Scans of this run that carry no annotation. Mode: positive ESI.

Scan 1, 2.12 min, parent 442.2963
strong (>30%): 59.0082 178.0312 222.0575 366.1927 384.2049 234.0959 232.0743 206.0616 164.0225 151.0117

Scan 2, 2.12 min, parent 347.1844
strong (>30%): 57.0298 107.0543 72.0362 52.9983 234.0550 133.0144 136.9867 126.9714 105.0210 108.9769

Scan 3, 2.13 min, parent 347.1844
strong (>30%): 105.0192 81.0258 67.0131 133.0513 151.0085 167.0372 191.0679 88.0309 163.9807 98.9281

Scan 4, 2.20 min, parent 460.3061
strong (>30%): 166.0327 222.0573
medium (5-30%): 384.2061 167.0401 95.0413 152.0189 402.2116 79.0104 67.0106 163.0212

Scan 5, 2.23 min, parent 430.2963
strong (>30%): 430.2946 192.0982
medium (5-30%): 180.0999 81.0660 69.0686 178.0823 95.0455 105.0659 154.0543 193.0999

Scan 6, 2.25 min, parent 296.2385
strong (>30%): 93.0110 106.0170 69.0253 107.0255
medium (5-30%): 94.0171 92.0040 81.0284 109.0511 55.0145 141.0193

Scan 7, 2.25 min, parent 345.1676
strong (>30%): 59.0085 109.0530 86.0141 161.0273 69.0268 177.0576 114.0537 130.9973 93.0247 165.0105

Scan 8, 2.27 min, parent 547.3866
strong (>30%): 114.0533 131.0785
medium (5-30%): 70.0216 112.0384 84.0345 195.1047 72.0364 187.0665 119.0329 60.0138

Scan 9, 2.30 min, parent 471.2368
strong (>30%): 222.0197 164.0174 428.2351 223.0361 147.0301 101.0646 69.0270
medium (5-30%): 165.0182 396.1925 110.0081

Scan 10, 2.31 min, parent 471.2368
strong (>30%): 222.0175 164.0166 428.2411 72.0359
medium (5-30%): 86.0125 165.0213 198.0215 257.1356 439.2494 152.0579

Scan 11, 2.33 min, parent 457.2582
strong (>30%): 439.1973 189.0363 223.0254 86.0513 97.0282 123.0655 72.0368 114.0503
medium (5-30%): 177.0724 139.0327

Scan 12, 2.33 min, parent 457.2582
strong (>30%): 235.1223 189.0344 86.0494 441.2124 177.0697 69.0245 242.1281 114.0518 439.1952 139.0322

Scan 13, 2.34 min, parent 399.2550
strong (>30%): 91.0078 79.0086 81.0235 145.0486 129.0178 69.0265 105.0199 135.0317 93.0228 119.0386

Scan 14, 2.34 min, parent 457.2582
strong (>30%): 242.1329 439.1887 222.0203
medium (5-30%): 114.0531 139.0406 177.0725 196.0059 164.0196 69.0263 72.0375

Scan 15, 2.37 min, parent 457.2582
strong (>30%): 139.0378 114.0531 242.1333
medium (5-30%): 260.1185 69.0285 81.0248 92.9846 72.0374 148.0351 95.0376

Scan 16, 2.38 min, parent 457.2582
strong (>30%): 139.0377 242.1357 114.0552
medium (5-30%): 92.9836 69.0267 97.0292 203.0842 109.0532 95.0417 72.0380

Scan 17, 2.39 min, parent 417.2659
strong (>30%): 107.0376 105.0217 119.0338 121.0502 145.0505 95.0365 163.0936 55.0139 117.0203 93.0221

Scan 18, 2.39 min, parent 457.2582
strong (>30%): 139.0338 242.1356 114.0526
medium (5-30%): 69.0281 190.0786 203.0811 243.1330 79.9775 92.9830 140.0422

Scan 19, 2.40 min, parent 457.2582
strong (>30%): 139.0354 242.1324 114.0535
medium (5-30%): 384.2025 201.0942 327.1687 260.1227 81.0230 261.1193 107.0397

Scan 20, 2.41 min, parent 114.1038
strong (>30%): 54.9901
medium (5-30%): 71.0171 64.9949 55.0135 56.0083 91.0108 62.9813
weak (<5%): 58.0259

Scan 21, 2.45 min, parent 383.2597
strong (>30%): 157.0473 81.0229 107.0359 163.0930 91.0086 145.0513 169.0441 185.0760 159.0640 119.0356

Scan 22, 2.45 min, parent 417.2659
strong (>30%): 81.0238 123.0661 119.0338 107.0365 147.0268 135.0288 105.0188 93.0224
medium (5-30%): 169.0479 121.0496

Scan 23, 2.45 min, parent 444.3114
strong (>30%): 152.0186 164.0172 208.0406 151.0119 386.2177 220.0772 178.0320
medium (5-30%): 165.0228 58.0233 109.0530

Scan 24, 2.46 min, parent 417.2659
strong (>30%): 123.0647 81.0255 93.0223 119.0350 107.0365 67.0107 95.0375 105.0206 55.0150 121.0510

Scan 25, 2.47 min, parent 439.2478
strong (>30%): 165.0236 220.0800 178.0347 57.0304 135.9623 107.0367 222.0933 166.0293 368.2047 164.0175

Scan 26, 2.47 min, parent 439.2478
strong (>30%): 220.0784 178.0332 135.9623 57.0292 368.2036 165.0238
medium (5-30%): 95.0376 164.0165 109.0522 163.0931

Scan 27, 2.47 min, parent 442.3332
strong (>30%): 220.0770 178.0321 368.2035 206.0621 95.0382 57.0295 163.0935 165.0209 164.0152 107.0355

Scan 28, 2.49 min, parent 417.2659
strong (>30%): 81.0241 123.0673 93.0238 67.0111 133.0508 69.0276 95.0380
medium (5-30%): 91.0106 147.0276 169.0469

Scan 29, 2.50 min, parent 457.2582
strong (>30%): 178.0316 384.2034 440.2709 164.0150 180.0487 179.0341 366.1859 385.2063 152.0162 402.2161

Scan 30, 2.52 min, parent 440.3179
strong (>30%): 178.0335 57.0291 384.2043 206.0623 366.1920 232.0765
medium (5-30%): 123.0679 151.0094 81.0256 234.0900

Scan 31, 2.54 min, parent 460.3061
strong (>30%): 152.0202 428.2350 166.0348
medium (5-30%): 153.0230 400.2393 429.2354 426.2511 222.0587 178.0329 164.0207

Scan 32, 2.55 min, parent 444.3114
strong (>30%): 207.0698 164.0155 59.0080 222.0568 152.0172 178.0326
medium (5-30%): 426.2587 179.0319 220.0811 222.0777

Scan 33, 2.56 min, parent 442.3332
strong (>30%): 220.0794 152.0203 57.0298 178.0335 368.2059 222.0598 164.0159 95.0385 206.0634
medium (5-30%): 221.0829

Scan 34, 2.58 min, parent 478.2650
strong (>30%): 192.0479 272.0054 342.0863 410.1525 178.0329
medium (5-30%): 354.0840 343.0868 114.0538 261.0059 194.0573

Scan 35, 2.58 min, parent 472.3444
strong (>30%): 384.2026 164.0166 206.0254 178.0310 385.2053 454.2832 248.0713 366.1921
medium (5-30%): 69.0259 302.1189

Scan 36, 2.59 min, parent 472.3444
strong (>30%): 384.2025 206.0281 454.2844 164.0155 178.0334 385.2039
medium (5-30%): 248.0728 81.0224 455.2845 69.0264

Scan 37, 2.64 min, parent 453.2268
strong (>30%): 178.0316 220.0766 179.0386 368.2038
medium (5-30%): 206.0586 135.9594 165.0213 161.0806 83.0370 234.0910

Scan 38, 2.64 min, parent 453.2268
strong (>30%): 220.0782 368.2096 206.0639 71.0427 178.0313 164.0148 95.0373
medium (5-30%): 163.0964 179.0413 232.0745

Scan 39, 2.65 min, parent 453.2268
strong (>30%): 164.0150 220.0768 312.1440 135.9630 368.2072 369.2043 165.0289 166.0316
medium (5-30%): 215.1301 235.0979

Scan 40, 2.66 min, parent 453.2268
strong (>30%): 179.0408 384.2048 178.0352 71.0435 220.0785
medium (5-30%): 135.9606 192.0499 180.0496 109.0543 152.0177

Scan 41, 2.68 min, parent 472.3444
strong (>30%): 410.2571
medium (5-30%): 104.9895 206.0644 384.2024 411.2603 402.2153 178.0312 164.0157 366.1912 385.2091

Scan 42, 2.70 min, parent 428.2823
strong (>30%): 223.0295 222.0217 179.0408 192.0496
medium (5-30%): 224.0359 164.0168 178.0331 398.2132 134.0436 210.0163

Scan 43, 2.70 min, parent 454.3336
strong (>30%): 234.0965 86.0142 71.0423 384.2029 178.0311 165.0246 206.0631 220.0797 232.0772 151.0118

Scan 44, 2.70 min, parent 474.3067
strong (>30%): 410.2578 411.2610 104.9890
medium (5-30%): 206.0638 190.0316 412.2639 204.0478
weak (<5%): 105.9917 179.0401 205.0512

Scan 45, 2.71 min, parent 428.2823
strong (>30%): 222.0226 223.0304 192.0493 179.0399 224.0355
medium (5-30%): 69.0282 178.0338 72.0370 151.0110 398.2232

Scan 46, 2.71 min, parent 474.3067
strong (>30%): 410.2595 104.9896 411.2630
medium (5-30%): 204.0483 206.0640 151.0120 178.0333 412.2669 164.0178

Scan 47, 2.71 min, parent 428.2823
strong (>30%): 222.0238 223.0306 179.0424 192.0471
medium (5-30%): 224.0337 95.0372 206.0255 151.0110 398.2242 178.0325

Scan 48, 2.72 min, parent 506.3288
strong (>30%): 105.0214
medium (5-30%): 106.0235
weak (<5%): 79.0088 76.9930

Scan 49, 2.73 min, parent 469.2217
strong (>30%): 273.0573 384.2008 178.0327
medium (5-30%): 274.0582 257.0586 366.1914 402.2171 206.0693 234.0933 235.0965

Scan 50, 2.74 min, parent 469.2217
strong (>30%): 273.0562
medium (5-30%): 257.0591 437.1461 384.2058 274.0597 165.0226 178.0333 68.9899 164.0185 402.2084

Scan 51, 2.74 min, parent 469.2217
strong (>30%): 273.0547
medium (5-30%): 257.0598 437.1435 274.0568 438.1462 165.0267 222.0956 135.9606 275.0607 208.0422

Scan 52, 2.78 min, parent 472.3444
strong (>30%): 234.0947 384.2003 410.2566 206.0635 178.0351 164.0178 179.0401 454.2842
medium (5-30%): 235.0966 151.0124

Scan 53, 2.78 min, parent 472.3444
strong (>30%): 234.0940 384.2016 206.0603 410.2558 164.0162 179.0400 165.0240 402.2131 454.2879
medium (5-30%): 235.0974

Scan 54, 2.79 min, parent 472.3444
strong (>30%): 410.2557 206.0626 164.0171 234.0956 384.2024 179.0396 454.2838 402.2124 104.9882 385.2087

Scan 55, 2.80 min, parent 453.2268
strong (>30%): 234.0939 135.9611 206.0592 204.0178 220.0767 69.0288 106.0169 161.0743 179.0461 380.2043

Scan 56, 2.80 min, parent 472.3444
strong (>30%): 234.0920 179.0388 384.1978 206.0639 454.2831 104.9882 165.0253 410.2572 178.0334 402.2101

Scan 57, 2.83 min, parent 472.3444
strong (>30%): 234.0933 454.2843
medium (5-30%): 164.0170 384.2083 165.0248 206.0630 440.2679 178.0308 402.2136 455.2938

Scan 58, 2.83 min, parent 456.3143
strong (>30%): 194.0265 165.0244 426.2540 190.0318
medium (5-30%): 398.2175 166.0309 427.2529 59.0082 289.0533 205.0544

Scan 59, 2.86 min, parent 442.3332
strong (>30%): 220.0767 368.2068 57.0295 206.0641 178.0331 152.0170 69.0251 81.0245 107.0358 121.0493

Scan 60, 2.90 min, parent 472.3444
strong (>30%): 234.0940
medium (5-30%): 454.2846 206.0638 440.2674 165.0235 164.0162 179.0422 235.1007 192.0442 455.2947

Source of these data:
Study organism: Marine sponges, algae and tunicates
Study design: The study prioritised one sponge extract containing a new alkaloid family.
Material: marine sponge n-BuOH extract
Method: UPLC-QTOF MS/MS, Agilent 6545
Extract: n-BuOH partition of EtOH extract
Title: Marine Specimens Lab
